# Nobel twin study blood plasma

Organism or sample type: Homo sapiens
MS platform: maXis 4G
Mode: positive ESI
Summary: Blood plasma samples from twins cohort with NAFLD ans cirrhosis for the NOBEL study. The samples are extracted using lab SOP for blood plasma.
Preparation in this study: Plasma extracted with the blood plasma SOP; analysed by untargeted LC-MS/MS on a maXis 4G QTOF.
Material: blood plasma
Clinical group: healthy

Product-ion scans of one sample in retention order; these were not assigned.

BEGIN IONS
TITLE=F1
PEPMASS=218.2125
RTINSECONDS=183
114.9764 102
123.0427 99
144.9494 141
150.9946 112
162.0265 80
175.9490 112
179.0174 51
182.0171 90
184.9493 93
187.0105 154
187.9704 102
188.1072 115
195.0197 106
200.2039 80
201.2031 80
218.2141 999
END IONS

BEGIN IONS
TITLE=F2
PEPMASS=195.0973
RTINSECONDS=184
82.0231 300
91.0562 599
111.0831 549
113.9428 487
116.0231 449
116.0494 375
119.0989 337
119.9507 437
135.0478 399
136.0447 999
146.9996 250
149.0243 487
151.0952 524
154.9935 449
159.9883 150
164.0856 512
178.0245 449
178.1370 512
END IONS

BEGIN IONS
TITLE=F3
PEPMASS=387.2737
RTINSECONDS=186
178.1226 113
205.1320 999
206.1350 148
END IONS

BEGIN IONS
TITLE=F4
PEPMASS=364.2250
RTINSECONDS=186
123.1193 152
132.9869 140
133.0550 171
143.0971 202
148.0752 112
154.0639 118
156.1368 106
173.0787 106
183.1467 470
191.9834 106
202.1066 274
203.1073 143
205.1343 180
213.0341 180
216.1461 121
230.1367 165
245.1518 143
250.1254 165
250.1579 616
251.1601 131
257.1668 168
265.0984 128
273.9231 121
277.0503 159
298.2025 109
322.9902 125
359.2323 184
364.2250 999
END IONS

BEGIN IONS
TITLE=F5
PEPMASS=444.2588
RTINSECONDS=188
81.0689 43
99.0405 41
116.0404 42
123.1161 186
124.1191 80
129.0532 147
159.0650 123
173.0792 67
190.1101 45
216.0686 38
216.1217 341
217.1288 62
230.1386 418
231.1411 119
250.8275 44
265.1474 40
266.0166 44
269.1863 42
305.2408 50
321.0130 38
353.0631 53
355.1002 47
368.0691 36
389.1337 42
409.0941 41
410.7238 38
440.7757 42
444.2606 999
END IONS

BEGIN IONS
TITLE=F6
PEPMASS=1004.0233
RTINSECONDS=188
82.9452 138
157.0851 113
197.0962 102
299.1688 82
316.7901 96
318.9367 96
324.0011 96
324.1525 150
464.9583 87
466.9898 79
468.0777 113
479.0610 76
533.8970 82
546.0399 76
574.4166 104
574.9621 138
576.9941 99
618.9761 93
622.0602 79
671.3603 85
718.9279 79
755.5540 119
760.8521 93
794.5611 113
889.9771 107
943.9953 999
944.9698 85
958.4041 161
END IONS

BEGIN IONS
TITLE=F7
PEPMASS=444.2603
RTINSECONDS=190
101.0722 149
110.0750 173
123.0443 159
126.0533 154
132.0838 197
132.0995 235
134.1747 144
147.0638 144
151.0590 221
161.1377 183
209.1153 183
211.0134 110
215.0397 192
230.1426 855
232.1427 211
251.8844 149
253.1304 144
253.1959 163
255.7316 125
268.1034 135
301.1390 226
307.0029 163
323.0954 110
337.2070 125
371.7177 130
380.1960 192
396.9958 125
444.2593 999
END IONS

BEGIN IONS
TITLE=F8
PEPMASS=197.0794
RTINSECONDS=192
91.0539 165
123.0803 266
124.9892 84
125.0992 124
136.1123 101
136.9294 101
139.1119 84
145.9283 81
151.0239 77
155.0313 145
157.0208 114
176.0186 124
176.0496 172
178.0253 94
181.1132 91
187.0473 138
197.0796 999
END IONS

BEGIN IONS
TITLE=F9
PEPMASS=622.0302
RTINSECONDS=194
204.9715 32
206.9618 28
212.9147 41
225.9280 49
229.9220 32
246.9195 41
251.0755 30
267.9400 33
274.9313 33
289.9577 27
290.9245 53
292.9201 27
297.0921 29
309.9481 49
331.9541 45
352.9427 42
371.9606 38
393.9822 39
451.0854 30
455.9878 54
457.9832 28
463.5394 29
475.9884 26
477.9875 39
540.0071 131
546.9612 31
558.0150 59
622.0317 999
END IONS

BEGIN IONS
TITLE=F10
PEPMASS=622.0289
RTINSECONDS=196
166.0871 29
168.0856 28
183.0996 29
224.9645 44
225.9288 38
227.9204 29
242.9392 34
247.9326 36
247.9671 30
250.9130 52
252.9310 37
267.0882 37
269.9320 30
275.1348 32
280.0048 28
290.9313 44
291.9378 55
306.0726 30
311.9481 40
341.1404 30
351.9554 64
352.0221 30
393.9650 37
394.2717 37
455.9686 30
540.0068 153
603.1179 29
622.0279 999
END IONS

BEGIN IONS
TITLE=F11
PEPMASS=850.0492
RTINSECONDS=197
141.0220 82
150.9389 99
175.9886 85
180.0298 82
207.1121 106
245.9272 96
281.0746 125
285.1228 78
321.1692 75
327.1164 78
355.9579 80
359.9434 82
370.9710 78
381.1027 101
391.9094 73
446.8819 82
480.9905 75
495.1578 129
516.0818 78
543.9692 80
636.9692 106
710.9039 85
722.9995 85
756.4820 87
808.0011 999
809.0159 228
837.4391 96
850.0441 240
END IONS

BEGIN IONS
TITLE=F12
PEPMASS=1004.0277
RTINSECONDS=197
84.0812 281
127.0054 107
176.0305 130
237.1329 130
287.1867 124
333.0148 127
369.9428 127
405.1602 107
465.0060 114
469.2188 114
489.0246 107
578.9253 130
583.0238 114
589.0336 114
589.8127 147
594.9166 104
603.2135 107
632.8954 104
634.7543 120
681.2017 107
712.8847 200
841.7592 107
861.7723 120
865.9607 130
871.2922 130
943.9964 999
944.7712 114
944.9893 638
END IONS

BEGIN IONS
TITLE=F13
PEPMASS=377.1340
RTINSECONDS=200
99.0449 82
126.0568 88
131.0027 80
147.1184 133
163.0875 270
174.0823 99
186.0889 99
191.0842 212
206.1023 93
207.1133 133
227.1107 102
248.9795 84
255.0802 80
257.0347 106
259.1133 86
266.9811 77
271.1069 80
272.1726 104
299.1012 124
300.8868 80
301.1193 80
315.7769 86
318.1264 91
341.0657 88
341.1100 110
347.1377 104
361.1087 84
377.1356 999
END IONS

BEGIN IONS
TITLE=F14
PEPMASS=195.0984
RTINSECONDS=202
91.0275 171
91.0424 137
113.9645 284
124.0456 161
126.9725 175
127.0002 99
131.9693 142
133.0538 133
134.9603 161
135.0440 341
138.0666 440
139.0692 223
145.8217 227
151.0297 156
151.1119 156
152.0782 52
153.1313 204
154.9658 156
171.0164 175
172.9998 289
182.9957 166
195.0946 999
END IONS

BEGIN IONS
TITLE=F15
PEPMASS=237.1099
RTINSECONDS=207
98.9762 109
112.0854 138
116.9644 195
131.0038 120
153.9186 138
161.1244 79
177.0593 116
178.0889 105
179.0586 101
193.0034 123
195.0152 45
208.0048 202
208.9934 112
213.0684 67
220.1451 123
230.9957 172
231.1053 64
237.1120 999
END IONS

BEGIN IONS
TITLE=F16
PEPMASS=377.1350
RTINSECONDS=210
97.9911 142
161.1070 146
164.9148 181
171.1196 138
179.0752 146
190.0835 142
196.0728 169
200.8814 135
206.0989 192
217.0966 158
221.1529 135
225.0221 150
228.9029 223
239.1153 142
253.0758 215
259.0769 154
267.1184 131
298.0005 146
299.1127 131
300.1052 165
317.1042 142
317.2449 138
318.1175 154
337.1478 161
357.2379 169
359.1266 131
375.2048 135
377.1316 999
END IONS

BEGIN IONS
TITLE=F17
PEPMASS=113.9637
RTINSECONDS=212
90.9484 273
95.0153 106
97.0472 76
99.0141 92
100.9419 102
113.9649 999
END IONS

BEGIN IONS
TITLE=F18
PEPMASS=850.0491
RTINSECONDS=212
80.9476 81
143.0290 81
175.9825 79
208.9324 70
209.0486 87
246.9231 74
291.0462 100
297.9318 120
317.9373 100
357.8143 70
377.0335 85
389.0762 87
431.9557 72
486.6511 122
507.1020 68
542.9468 74
642.9840 79
660.8226 72
661.3047 94
677.4643 79
697.0378 72
766.7010 76
807.9168 105
808.0032 999
808.1632 70
809.0156 92
817.2608 87
850.0479 166
END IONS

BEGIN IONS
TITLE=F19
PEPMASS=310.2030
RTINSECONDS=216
85.0281 238
85.0663 106
123.0826 80
131.0842 87
132.9604 96
136.0356 96
141.0885 80
149.0957 87
150.0950 141
154.1058 90
161.0455 84
168.9641 122
181.0818 93
189.1204 93
193.0152 90
197.0779 106
197.1163 84
211.0533 106
221.0551 103
223.0492 87
226.0850 112
232.9979 100
241.0463 122
250.1124 132
259.0448 93
265.1526 125
289.1018 196
310.2047 999
END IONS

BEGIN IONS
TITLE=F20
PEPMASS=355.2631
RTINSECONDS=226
81.0682 128
97.0685 181
105.0711 185
131.0852 147
133.1019 155
153.0495 128
160.9748 136
171.1169 147
172.0638 147
175.1461 151
181.0916 185
189.1652 132
199.1501 140
209.1499 162
225.1698 173
239.1240 162
263.0063 132
266.0538 185
272.9688 132
277.8981 189
289.0752 147
299.0800 147
299.1998 136
313.1998 147
319.2361 136
337.2568 347
353.1624 245
355.2665 999
END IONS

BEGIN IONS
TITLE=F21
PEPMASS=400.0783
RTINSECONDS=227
84.0810 78
122.0648 96
138.0560 86
147.0795 53
152.0697 61
167.1357 59
168.1133 70
181.0992 78
184.1650 68
189.1000 59
197.0771 53
207.1219 88
216.0377 98
231.0341 68
236.0893 92
280.0974 65
303.1136 68
303.8510 78
319.2002 78
323.1339 74
330.9074 104
331.2110 96
333.2671 65
336.1225 111
349.2397 74
355.9306 55
361.1954 82
400.0753 999
END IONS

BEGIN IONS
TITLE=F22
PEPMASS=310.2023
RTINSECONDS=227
81.0684 73
85.0276 337
86.0292 75
109.0388 146
117.0721 86
121.1028 109
126.9036 75
137.0571 88
144.0960 81
167.1059 75
174.9696 73
180.1720 77
196.0963 105
199.0923 73
203.1132 94
220.0286 84
220.1032 90
227.7536 94
243.0667 88
252.0636 90
258.1077 111
263.0839 103
270.9727 99
271.1799 131
273.0308 90
285.0836 81
299.1313 99
310.1997 999
END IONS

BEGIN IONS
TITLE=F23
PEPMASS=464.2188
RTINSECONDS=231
140.0663 38
165.0874 36
178.0870 43
193.1888 35
198.1120 56
209.1132 52
210.1116 47
211.1244 112
269.1279 46
282.0996 39
297.1229 267
297.1654 42
298.1235 64
300.0960 42
302.1218 53
317.1499 40
329.0484 37
338.2366 35
344.1727 51
376.1461 35
386.9544 34
390.1832 66
403.0888 34
404.4819 35
404.8672 35
461.2391 53
462.2092 82
464.2223 999
END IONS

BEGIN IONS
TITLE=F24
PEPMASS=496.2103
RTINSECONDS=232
97.0686 111
153.1657 114
162.9998 145
163.1149 161
195.0903 133
228.1176 120
231.0699 133
239.0998 133
240.1141 117
243.0272 142
251.0764 111
260.1343 171
271.0298 171
301.1173 360
303.0132 120
303.0905 155
303.1383 999
304.1406 285
313.2457 111
326.8041 120
335.2430 145
371.0200 117
373.0420 120
395.0998 164
397.0827 145
399.1887 123
407.8490 111
492.1453 158
END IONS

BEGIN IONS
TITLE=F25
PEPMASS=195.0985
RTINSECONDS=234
95.0832 198
110.0732 246
113.9652 127
116.0051 365
128.0528 317
134.0275 277
135.0425 523
136.0468 277
136.0797 222
137.0985 214
141.9707 182
162.0566 999
170.9583 214
195.0954 880
END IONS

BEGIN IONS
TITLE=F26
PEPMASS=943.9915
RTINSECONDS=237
175.0299 75
195.0887 87
199.1492 113
230.8835 71
239.1072 101
283.0181 80
295.1920 94
323.2292 113
376.8409 87
383.2117 78
399.0435 85
406.9001 71
416.2594 106
418.8069 115
460.9948 80
475.0811 78
489.9159 73
493.9646 78
509.1373 82
529.7426 87
616.8142 80
666.2599 75
751.0457 75
764.0640 103
769.9775 96
810.5122 80
942.4124 106
944.0029 999
END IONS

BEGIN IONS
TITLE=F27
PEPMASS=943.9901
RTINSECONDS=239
109.1009 70
160.0733 64
166.0514 60
231.9628 91
312.9424 77
318.8539 58
323.9889 64
350.7827 70
366.8989 66
400.2018 72
432.9906 64
437.0020 81
441.1585 87
486.0827 62
569.0168 72
582.8309 77
596.9504 66
638.8989 66
640.3889 79
665.3767 62
670.6409 68
677.0517 62
705.1240 74
754.3795 72
756.0609 58
759.4797 60
940.5829 79
943.9965 999
END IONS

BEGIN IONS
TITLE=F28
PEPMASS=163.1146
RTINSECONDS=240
83.0835 78
96.9961 78
97.0461 83
106.0756 75
107.0678 32
121.0699 92
122.0225 219
123.0058 83
127.0955 70
128.0511 112
137.0575 49
139.1158 36
143.9696 29
145.1044 80
148.8123 41
163.1136 999
END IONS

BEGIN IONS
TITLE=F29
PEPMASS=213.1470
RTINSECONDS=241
84.9589 83
95.0835 154
97.0639 142
102.9693 176
108.0270 123
108.9880 123
123.0785 46
127.0763 99
131.9311 55
135.0149 80
137.0965 83
144.1009 102
145.1003 105
167.9911 130
170.9403 99
172.9726 86
182.9651 96
190.9669 102
195.1383 108
197.1261 111
206.0695 96
213.1464 999
END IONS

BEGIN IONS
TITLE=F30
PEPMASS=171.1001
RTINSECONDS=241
83.9888 95
97.9897 47
100.9921 186
116.9866 117
126.9919 91
128.0519 104
128.9875 164
131.0169 91
132.0046 91
137.0550 69
148.0509 107
149.9418 126
150.0149 123
152.0737 85
153.0923 113
154.9580 104
157.0723 173
171.1004 999
END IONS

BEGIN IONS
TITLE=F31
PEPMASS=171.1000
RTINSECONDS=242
88.0156 94
111.0809 38
121.0607 63
135.0780 69
136.9330 101
139.0748 113
148.0603 113
159.0527 110
166.1153 135
171.1011 999
END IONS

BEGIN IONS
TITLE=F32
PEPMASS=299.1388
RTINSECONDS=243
112.9914 72
127.1108 93
136.9299 85
137.1297 80
161.1367 76
165.1703 100
166.0665 93
167.1062 76
184.0712 128
192.0820 104
192.1119 76
196.0287 91
203.9546 82
207.1020 78
209.1864 78
212.1331 78
215.1102 80
240.1009 104
252.0762 93
257.2486 87
257.9880 76
259.1222 74
262.9960 100
265.1516 76
280.2323 89
284.1137 76
291.1350 91
299.1417 999
END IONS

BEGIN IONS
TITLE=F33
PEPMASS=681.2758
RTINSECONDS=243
84.0844 91
123.0835 78
152.0680 81
213.1330 98
225.1007 131
239.1166 128
242.7849 115
257.1302 172
281.1716 81
285.1348 135
286.1205 81
298.6718 102
299.1413 999
300.1506 220
308.9366 83
365.1565 133
393.1475 115
397.1716 161
403.8626 83
429.1679 862
430.1690 220
516.2862 107
520.0218 81
545.1871 85
597.0848 87
637.3251 126
650.2685 131
671.3327 91
END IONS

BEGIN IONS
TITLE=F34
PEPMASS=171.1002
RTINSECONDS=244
84.9588 118
85.0630 88
100.9930 100
117.9374 125
127.0014 137
127.9844 106
130.9666 140
132.0062 125
137.0962 94
144.0005 100
146.9928 82
149.9435 85
150.0167 82
171.0974 999
END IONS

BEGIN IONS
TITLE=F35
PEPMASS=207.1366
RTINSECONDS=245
80.9437 61
97.9918 107
98.9769 82
100.9895 70
123.0807 82
124.9872 78
129.0713 70
134.0252 59
145.0985 80
149.0101 67
149.0701 95
161.0815 89
163.0038 42
164.1019 65
167.0176 80
177.0403 44
179.0234 76
179.1230 23
184.9448 72
191.1493 112
207.1357 999
END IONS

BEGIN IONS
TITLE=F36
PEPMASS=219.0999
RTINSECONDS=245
106.0256 101
112.9901 65
125.0023 106
145.0662 90
150.9753 87
152.9916 52
155.0125 128
172.0581 106
172.9734 55
176.9867 57
177.0859 63
177.9636 65
179.0164 85
183.0163 96
202.1530 52
219.1005 999
END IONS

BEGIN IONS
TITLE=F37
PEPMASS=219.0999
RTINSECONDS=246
81.0659 49
106.9934 77
117.9529 45
123.0770 43
130.0870 69
130.9942 55
141.9640 61
145.0694 51
146.9615 55
158.0046 24
159.0215 53
159.1075 63
177.0950 71
177.9890 63
179.0053 43
190.0958 59
193.9854 47
200.1221 41
206.9898 55
213.9570 53
217.1554 75
219.0979 999
END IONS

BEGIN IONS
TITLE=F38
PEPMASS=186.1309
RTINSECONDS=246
75.0258 98
81.0709 106
84.9596 340
95.0842 82
97.9709 98
99.0640 172
112.0811 111
123.1157 151
127.0519 135
128.9494 172
139.1040 197
140.8974 131
143.9651 164
144.9907 213
145.1035 127
145.9335 201
149.0929 139
159.9727 160
162.0098 86
163.0255 221
163.1169 999
163.9589 172
164.0638 151
164.1237 172
167.1400 450
169.0850 90
181.0130 279
181.1248 315
END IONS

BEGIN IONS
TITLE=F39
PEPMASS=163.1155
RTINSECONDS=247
75.0252 330
85.0312 403
92.0289 201
95.0115 596
95.0680 306
102.0887 210
110.9763 250
121.0628 483
122.0197 290
123.0790 97
127.0952 999
133.0296 266
135.1191 242
137.0576 354
139.0376 459
145.1088 274
147.0742 298
150.8882 242
151.0259 145
153.0220 226
163.1128 717
END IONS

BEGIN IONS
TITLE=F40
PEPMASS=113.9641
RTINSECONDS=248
100.9471 103
113.9626 999
END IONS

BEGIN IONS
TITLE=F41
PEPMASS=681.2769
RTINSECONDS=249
84.0789 56
205.0710 52
212.0892 55
212.1313 122
213.1044 56
224.1024 76
225.1000 56
239.1149 148
267.1067 82
269.1306 63
271.1477 102
272.1451 96
285.1245 258
290.1227 51
299.1398 999
300.1457 178
310.1335 62
321.1488 53
366.1443 97
369.1369 145
387.0958 65
411.1552 50
429.1644 694
430.1651 170
464.2091 50
470.0197 51
572.2445 62
649.2494 96
END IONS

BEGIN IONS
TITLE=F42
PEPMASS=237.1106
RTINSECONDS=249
80.9465 52
97.0676 82
108.0423 58
119.0863 84
137.0672 36
137.1015 50
139.0716 59
144.0930 52
149.0466 67
159.0728 50
173.0076 67
175.1635 54
179.1075 117
193.9469 77
200.0435 54
207.1181 81
215.0224 67
221.1271 86
237.1089 999
END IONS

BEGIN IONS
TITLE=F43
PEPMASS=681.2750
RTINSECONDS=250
123.9769 76
211.1236 150
225.1014 154
229.1022 78
265.0980 76
271.1465 110
278.1058 65
285.1212 208
293.9479 87
299.0479 89
299.1382 999
300.0054 72
301.1403 105
304.9863 83
306.9780 80
315.0930 81
315.1443 76
329.1425 65
341.1223 67
348.1319 98
351.1262 71
390.1750 67
429.1663 984
528.1976 87
531.5043 78
636.0886 76
650.2603 94
663.2691 80
END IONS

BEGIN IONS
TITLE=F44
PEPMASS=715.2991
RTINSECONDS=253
165.0297 117
195.0611 101
201.1670 107
276.0544 131
292.1053 117
307.1523 90
316.1474 101
325.0904 101
337.1108 473
338.1163 97
338.2280 97
361.0795 171
369.1394 999
369.1924 211
370.1414 107
435.1017 97
436.9387 94
455.2750 94
471.1081 137
497.6885 148
511.1026 101
536.0571 101
540.3140 97
577.0370 104
588.6487 137
613.1200 137
633.1572 107
672.2878 97
END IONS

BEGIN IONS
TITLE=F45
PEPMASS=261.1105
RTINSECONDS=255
128.0610 78
135.0742 30
147.0804 90
149.9722 60
200.2100 125
201.0122 80
202.0847 123
207.0984 75
211.0267 48
213.0723 53
215.1275 80
220.0466 75
224.0430 95
225.1527 150
232.9401 60
233.0893 40
245.1086 80
251.0832 93
261.1110 999
END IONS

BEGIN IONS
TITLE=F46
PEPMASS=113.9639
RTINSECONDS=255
83.0624 109
86.0589 40
90.9449 119
110.0275 94
113.9638 999
END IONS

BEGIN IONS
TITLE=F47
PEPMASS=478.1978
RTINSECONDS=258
131.0704 95
140.9006 100
147.0453 86
196.1123 98
267.1251 81
275.1284 130
281.0917 93
286.8983 86
298.1173 93
299.1972 88
300.1563 128
314.3887 91
318.1530 84
318.8665 81
332.1908 98
346.1249 98
346.1559 142
350.8787 84
355.9862 84
373.1513 95
375.0702 91
376.1597 151
377.1788 274
405.1707 153
416.1924 86
428.1583 112
462.2651 93
478.2005 999
END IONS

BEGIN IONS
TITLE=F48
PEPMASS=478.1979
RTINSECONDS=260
111.9972 124
145.0746 111
161.0710 108
172.9030 121
176.9091 105
177.0069 105
182.1111 111
189.1251 105
237.0988 105
239.1044 111
249.1030 108
251.1164 159
271.1960 127
298.1283 108
305.1488 200
313.0265 115
313.1557 121
320.1990 121
330.1253 143
346.1528 153
350.1347 108
357.1489 111
376.1669 169
380.3315 121
451.2040 200
460.1794 188
461.1795 143
478.1962 999
END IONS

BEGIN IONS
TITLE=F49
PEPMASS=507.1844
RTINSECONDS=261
89.0618 147
113.9623 150
136.9211 251
154.9331 337
160.1245 150
193.9216 261
211.9320 440
234.9458 444
290.1443 172
325.2303 179
327.1619 344
328.1852 179
343.1369 372
361.1444 200
364.1907 158
389.1754 150
407.1197 526
425.1344 200
433.1619 175
441.1032 398
441.2254 161
443.1418 999
445.1486 158
459.1214 233
464.1230 455
484.1693 426
485.0709 215
503.1939 168
END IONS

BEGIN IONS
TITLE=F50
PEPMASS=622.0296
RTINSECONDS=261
105.0681 29
106.0643 28
125.9896 41
142.9365 36
211.1458 34
212.9193 33
231.0526 33
235.1254 35
247.9350 41
253.1941 36
267.9400 42
270.9280 47
287.9550 43
290.0113 43
331.9590 59
384.7241 32
393.9698 52
413.9733 37
447.8755 36
456.0055 36
477.9919 29
496.0127 36
519.2083 29
540.0107 116
540.9920 41
556.5275 31
558.0193 62
622.0308 999
END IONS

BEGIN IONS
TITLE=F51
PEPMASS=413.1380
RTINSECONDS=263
76.0378 94
81.0691 96
133.1009 150
134.1023 104
142.0764 91
142.9397 999
160.9520 397
175.0347 101
175.1492 79
176.0422 99
185.1319 91
195.1385 99
197.1318 113
201.1678 104
213.1666 76
214.1739 131
221.9685 113
225.1631 99
245.9362 81
254.1953 89
272.2071 109
279.1600 96
283.1850 96
315.0470 89
317.2126 101
352.1800 91
411.2186 86
413.1375 202
END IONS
